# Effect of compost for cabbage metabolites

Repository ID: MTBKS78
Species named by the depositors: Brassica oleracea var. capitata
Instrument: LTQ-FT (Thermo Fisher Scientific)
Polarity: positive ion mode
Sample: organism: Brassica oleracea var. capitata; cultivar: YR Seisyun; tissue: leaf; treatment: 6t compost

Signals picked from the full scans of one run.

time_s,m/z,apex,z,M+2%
683,613.211,1.0e4,-,-
689,224.185,1.0e4,-,-
689,818.913,1.0e4,-,-
689,1121.729,8.0e3,-,-
691,811.376,1.4e4,-,-
694,751.068,8.5e3,-,-
696,818.411,1.5e4,-,-
696,182.081,1.1e4,-,-
698,380.299,1.5e4,-,-
698,843.451,1.1e4,-,-
698,304.636,1.0e4,-,-
700,173.126,2.2e4,-,-
700,381.035,1.6e4,-,-
700,182.081,1.2e4,-,-
700,377.032,1.1e4,-,-
700,132.101,8.4e3,-,-
701,263.142,2.0e4,-,-
701,753.065,1.4e4,-,-
701,188.019,1.2e4,-,-
701,308.269,9.1e3,-,-
703,810.937,1.0e4,-,-
705,610.273,1.4e4,-,-
705,541.280,9.4e3,-,-
710,266.232,2.9e4,-,-
710,811.919,2.4e4,-,-
710,188.016,1.0e4,-,-
710,198.185,9.0e3,-,-
712,540.611,3.2e4,3,-
714,236.184,2.8e4,-,-
716,1146.749,2.0e4,-,-
716,470.356,1.8e4,-,-
716,189.015,9.1e3,-,-
721,132.101,3.7e4,-,-
723,380.300,4.2e4,-,-
723,319.149,3.3e4,-,-
723,304.641,2.1e4,-,-
723,304.634,1.7e4,-,-
725,810.899,4.1e4,2,-
727,132.101,4.4e4,-,-
727,282.136,3.7e4,-,-
727,378.045,1.4e4,-,-
727,1101.618,1.4e4,-,-
728,263.138,3.5e4,-,-
730,263.140,4.6e4,-,-
730,379.038,3.8e4,-,-
732,610.273,1.9e4,-,-
734,223.106,2.3e4,-,-
736,205.082,2.4e4,-,-
736,297.039,1.8e4,-,-
738,664.229,2.4e4,-,-
740,188.016,1.3e4,-,-
742,1146.751,2.6e4,-,-
744,266.232,2.6e4,-,-
746,540.611,3.4e4,-,-
746,249.206,1.5e4,-,-
749,188.019,1.4e4,-,-
749,195.087,1.4e4,-,-
749,377.032,1.4e4,-,-
751,132.102,4.2e4,-,-
751,294.263,9.5e3,-,-
752,173.127,4.5e4,-,-
752,380.300,2.8e4,-,-
752,223.517,2.0e4,-,-
754,811.901,1.2e4,-,-
754,1102.619,1.0e4,-,-
754,380.039,8.4e3,-,-
758,391.284,1.4e4,-,-
758,189.015,1.3e4,-,-
760,612.207,3.6e4,-,-
760,610.210,2.1e4,-,-
760,1139.650,1.6e4,-,-
763,664.229,1.7e4,-,-
763,382.029,1.5e4,-,-
763,249.205,1.4e4,-,-
765,753.066,1.1e4,-,-
765,198.185,1.1e4,-,-
765,324.206,7.7e3,-,-
767,470.356,2.3e4,-,-
769,323.069,4.5e4,-,-
769,645.131,2.9e4,-,-
769,323.067,1.5e4,-,-
771,391.284,1.1e4,-,-
776,342.138,1.2e4,-,-
778,274.006,9.6e3,-,-
780,781.261,1.6e4,-,-
780,469.348,1.0e4,-,-
780,613.210,8.4e3,-,-
782,308.269,9.8e3,-,-
782,324.207,8.9e3,-,-
784,308.000,1.0e4,-,-
786,266.233,2.8e4,-,-
786,381.035,1.5e4,-,-
786,1140.654,1.2e4,-,-
786,195.087,9.4e3,-,-
786,811.439,7.6e3,-,-
789,538.126,2.8e4,-,-
789,755.063,8.5e3,-,-
789,223.518,7.5e3,-,-
793,274.006,1.4e4,-,-
795,811.918,3.2e4,-,-
795,173.128,1.0e4,-,-
795,405.196,9.7e3,-,-
797,611.214,7.4e3,-,-
799,224.185,1.1e4,-,-
799,610.305,8.1e3,-,-
802,470.357,3.3e4,-,-
804,249.206,1.7e4,-,-
804,188.019,1.2e4,-,-
804,391.283,1.2e4,-,-
806,223.524,7.4e3,-,-
808,294.263,1.0e4,-,-
808,308.269,1.0e4,-,-
808,540.939,7.4e3,-,-
810,304.646,9.5e3,-,-
813,360.131,1.7e4,-,-
813,508.148,1.6e4,-,-
813,188.016,1.3e4,-,-
813,224.185,1.3e4,-,-
813,324.207,1.1e4,-,-
813,489.160,7.9e3,-,-
816,1121.730,7.8e3,-,-
818,308.000,1.1e4,-,-
820,391.284,1.0e4,-,-
820,195.087,9.3e3,-,-
822,381.035,1.8e4,-,-
822,495.113,1.2e4,-,-
822,173.128,1.0e4,-,-
822,189.017,9.0e3,-,-
824,360.132,3.4e4,-,-
824,325.137,3.4e4,-,-
824,1102.618,7.7e3,-,-
826,382.029,1.2e4,-,-
826,308.269,8.7e3,-,-
829,328.088,4.4e4,-,-
829,1146.752,2.7e4,-,-
831,442.097,3.3e4,-,-
831,328.160,2.9e4,-,-
831,541.281,1.6e4,-,-
831,811.903,1.3e4,-,-
831,188.019,1.1e4,-,-
831,324.207,1.0e4,-,-
833,294.264,1.1e4,-,-
833,811.440,7.4e3,-,-
835,1147.756,2.0e4,1,-
835,425.071,1.5e4,-,-
835,195.087,9.7e3,-,-
835,812.418,9.5e3,-,-
835,189.017,8.6e3,-,-
837,408.045,1.4e4,-,-
844,610.273,1.6e4,-,-
844,641.270,1.4e4,-,-
846,379.038,4.6e4,-,-
850,381.035,1.8e4,-,-
850,249.206,1.7e4,-,-
850,328.092,1.6e4,-,-
850,224.185,1.5e4,-,-
850,320.133,1.2e4,-,-
852,425.071,3.1e4,-,-
852,328.081,2.3e4,-,-
852,310.075,1.8e4,-,-
852,502.990,1.8e4,-,-
852,489.160,1.7e4,-,-
852,310.071,1.5e4,-,-
852,312.073,1.1e4,-,-
852,444.094,8.5e3,-,-
852,1121.728,7.9e3,-,-
854,866.162,1.4e4,-,-
854,442.085,1.2e4,-,-
857,266.232,4.0e4,-,-
857,320.134,1.8e4,-,-
857,224.186,1.1e4,-,-
859,236.184,3.7e4,-,-
859,337.160,2.6e4,-,-
861,365.192,1.2e4,-,-
865,540.946,3.4e4,-,-
865,337.160,2.8e4,-,-
865,551.351,2.3e4,-,-
865,385.105,1.7e4,-,-
865,818.913,1.4e4,-,-
865,235.183,1.2e4,-,-
865,812.420,9.8e3,-,-
867,188.019,1.4e4,-,-
867,198.185,1.2e4,-,-
867,1125.680,8.4e3,-,-
870,541.280,1.2e4,-,-
870,224.012,7.8e3,-,-
874,385.106,4.0e4,1,-
874,208.115,2.9e4,-,-
876,207.109,4.7e4,-,-
876,379.038,4.4e4,-,-
876,311.141,4.1e4,-,-
876,381.035,2.2e4,-,-
876,382.029,1.8e4,-,-
878,647.167,1.8e4,-,-
879,1266.771,4.6e4,1,-
879,414.284,3.2e4,-,-
879,625.274,2.3e4,-,-
879,103.555,1.8e4,-,-
879,304.636,1.0e4,-,-
881,1139.650,2.0e4,-,-
